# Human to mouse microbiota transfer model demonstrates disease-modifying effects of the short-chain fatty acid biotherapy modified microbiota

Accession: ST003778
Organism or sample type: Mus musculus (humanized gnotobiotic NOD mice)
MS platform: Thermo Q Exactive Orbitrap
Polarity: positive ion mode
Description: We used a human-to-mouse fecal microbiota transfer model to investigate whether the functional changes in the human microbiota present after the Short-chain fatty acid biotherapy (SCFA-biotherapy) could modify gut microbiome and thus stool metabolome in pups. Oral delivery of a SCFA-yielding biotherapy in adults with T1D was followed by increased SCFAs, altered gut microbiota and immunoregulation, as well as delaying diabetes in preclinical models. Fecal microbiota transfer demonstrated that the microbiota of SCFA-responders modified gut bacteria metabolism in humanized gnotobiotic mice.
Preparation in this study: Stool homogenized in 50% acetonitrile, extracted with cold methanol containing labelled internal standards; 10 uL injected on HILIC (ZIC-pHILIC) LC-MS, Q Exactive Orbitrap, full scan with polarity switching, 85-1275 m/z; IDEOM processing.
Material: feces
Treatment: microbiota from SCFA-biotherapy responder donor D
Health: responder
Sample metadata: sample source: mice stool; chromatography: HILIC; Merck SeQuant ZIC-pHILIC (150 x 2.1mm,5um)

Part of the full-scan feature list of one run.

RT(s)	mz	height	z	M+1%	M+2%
849	236.1135	5.6e6	1	11	-
849	276.1925	3.0e6	-	-	-
849	369.1884	2.0e6	-	-	-
849	291.0958	1.2e6	-	-	-
849	337.1609	1.2e6	-	-	-
849	214.1191	1.1e6	-	-	-
850	277.1399	3.9e6	-	-	-
850	127.1232	1.3e6	-	-	-
851	474.1739	2.3e6	1	23	-
851	230.1232	2.1e6	-	-	-
851	223.0928	1.6e6	-	-	-
851	368.1551	1.3e6	-	-	-
852	313.1373	1.8e6	-	-	-
852	233.0639	1.7e6	-	-	-
852	353.1712	1.3e6	-	-	-
852	296.1973	1.1e6	-	-	-
853	210.0977	1.4e6	-	-	-
854	263.1241	3.3e6	-	-	-
854	254.1503	1.5e6	-	-	-
854	241.1184	1.8e6	-	-	-
854	401.1673	1.2e6	-	-	-
855	394.2097	1.7e6	-	-	-
856	290.1357	3.9e6	-	-	-
856	174.0878	3.6e6	-	-	-
856	426.1990	1.6e6	-	-	-
857	202.0715	3.4e6	-	-	-
857	154.0978	2.2e6	-	-	-
857	128.0708	1.8e6	-	-	-
857	403.1345	1.6e6	-	-	-
858	271.1290	4.4e6	-	-	-
858	311.1603	4.2e6	1	16	-
858	220.0822	3.2e6	-	-	-
858	321.1295	2.5e6	-	-	-
858	379.1828	2.3e6	-	-	-
858	295.1138	1.2e6	-	-	-
859	389.1671	1.4e6	-	-	-
860	233.1137	4.5e6	-	-	-
860	218.0664	1.5e6	-	-	-
861	228.0508	3.9e6	-	-	-
861	273.1083	2.6e6	-	-	-
861	352.1871	1.7e6	-	-	-
862	264.0717	4.3e6	-	-	-
863	492.1842	2.2e6	-	-	-
863	270.1540	1.7e6	-	-	-
863	255.0976	1.4e6	-	-	-
863	354.1666	1.1e6	-	-	-
864	332.1611	2.8e6	-	-	-
864	302.1703	2.7e6	-	-	-
864	333.1648	1.3e6	-	-	-
864	415.1724	1.2e6	-	-	-
864	384.2131	4.4e6	-	-	-
864	329.1710	3.3e6	1	29	-
864	278.1500	2.7e6	-	-	-
864	198.0438	1.8e6	-	-	-
864	466.2308	1.4e6	-	-	-
865	348.1446	2.9e6	-	-	-
865	287.1722	1.4e6	-	-	-
865	371.1812	1.2e6	-	-	-
865	277.0898	1.2e6	-	-	-
865	370.1715	1.2e6	-	-	-
866	172.0608	5.9e6	1	14	-
866	279.1555	3.7e6	-	-	-
866	285.1575	2.2e6	-	-	-
867	249.1449	3.9e6	-	-	-
867	164.0922	3.5e6	-	-	-
867	208.0722	3.2e6	-	-	-
867	357.1850	1.4e6	-	-	-
867	418.1825	1.3e6	-	-	-
867	184.0723	1.2e6	-	-	-
868	130.0977	5.2e6	-	-	-
868	277.1227	2.2e6	-	-	-
868	365.1825	1.9e6	-	-	-
868	300.1313	1.9e6	-	-	-
868	144.0658	1.8e6	-	-	-
868	286.1486	1.2e6	-	-	-
869	472.1591	1.2e6	-	-	-
870	196.0821	4.5e6	-	-	-
870	201.0376	1.8e6	-	-	-
870	157.0741	1.6e6	-	-	-
870	251.1119	1.4e6	-	-	-
871	236.1861	2.7e6	-	-	-
871	266.0964	1.9e6	-	-	-
871	364.1876	1.2e6	-	-	-
872	324.1553	1.7e6	-	-	-
872	231.1173	1.6e6	-	-	-
873	125.0762	3.9e6	-	-	-
873	165.0884	2.4e6	-	-	-
873	333.1789	2.4e6	-	-	-
873	178.0592	1.5e6	-	-	-
874	161.0924	3.1e6	-	-	-
874	228.0982	3.1e6	-	-	-
874	311.0650	1.8e6	2	47	-
874	406.1942	1.4e6	-	-	-
874	275.1721	1.2e6	-	-	-
875	252.1082	5.9e6	-	-	-
875	253.1192	4.5e6	1	19	-
875	178.1078	3.2e6	-	-	-
875	621.1217	1.6e6	-	-	-
876	383.1172	2.4e6	-	-	-
876	421.1453	2.2e6	-	-	-
